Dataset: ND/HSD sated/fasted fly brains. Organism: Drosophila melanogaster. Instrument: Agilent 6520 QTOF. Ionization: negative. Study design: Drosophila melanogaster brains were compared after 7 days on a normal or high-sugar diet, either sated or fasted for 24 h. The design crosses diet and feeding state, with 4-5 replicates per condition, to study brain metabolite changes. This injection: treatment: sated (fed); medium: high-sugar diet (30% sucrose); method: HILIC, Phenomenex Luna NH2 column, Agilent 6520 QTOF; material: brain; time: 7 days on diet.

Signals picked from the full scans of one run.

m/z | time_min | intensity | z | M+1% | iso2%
188.902 | 16.13 | 1.6e3 | - | - | -
156.987 | 16.13 | 1.0e3 | - | - | -
244.905 | 16.13 | 9.1e2 | - | - | -
342.827 | 16.13 | 9.1e2 | - | - | -
212.908 | 16.13 | 8.4e2 | - | - | -
131.082 | 16.13 | 7.8e2 | - | - | -
292.893 | 16.15 | 1.7e3 | - | - | -
233.923 | 16.15 | 1.1e3 | - | - | -
310.884 | 16.15 | 9.8e2 | - | - | -
236.862 | 16.16 | 1.5e3 | - | - | -
276.854 | 16.16 | 8.9e2 | - | - | -
254.882 | 16.18 | 1.0e3 | - | - | -
196.914 | 16.18 | 8.1e2 | - | - | -
260.881 | 16.25 | 1.2e3 | - | - | -
173.103 | 16.26 | 1.5e3 | - | - | -
983.995 | 16.26 | 1.2e3 | - | - | -
691.971 | 16.26 | 1.2e3 | - | - | -
254.878 | 16.26 | 1.2e3 | - | - | -
310.889 | 16.26 | 1.1e3 | - | - | -
150.937 | 16.26 | 9.5e2 | - | - | -
192.954 | 16.26 | 8.5e2 | - | - | -
238.894 | 16.28 | 8.1e2 | - | - | -
236.864 | 16.30 | 1.3e3 | - | - | -
262.875 | 16.33 | 9.5e2 | - | - | -
140.938 | 16.36 | 1.9e3 | - | - | -
156.948 | 16.36 | 1.3e3 | - | - | -
94.981 | 16.38 | 1.1e3 | - | - | -
292.890 | 16.45 | 2.1e3 | - | - | -
248.972 | 16.45 | 1.4e3 | - | - | -
269.064 | 16.45 | 1.2e3 | - | - | -
234.922 | 16.46 | 8.8e2 | - | - | -
255.232 | 16.50 | 1.6e3 | - | - | -
1041.049 | 16.51 | 7.7e2 | - | - | -
336.897 | 16.53 | 1.3e3 | - | - | -
342.826 | 16.55 | 8.4e2 | - | - | -
174.950 | 16.56 | 1.8e3 | - | - | -
258.921 | 16.56 | 1.6e3 | - | - | -
188.902 | 16.58 | 1.8e3 | - | - | -
134.972 | 16.61 | 8.0e2 | - | - | -
173.104 | 16.63 | 1.6e3 | - | - | -
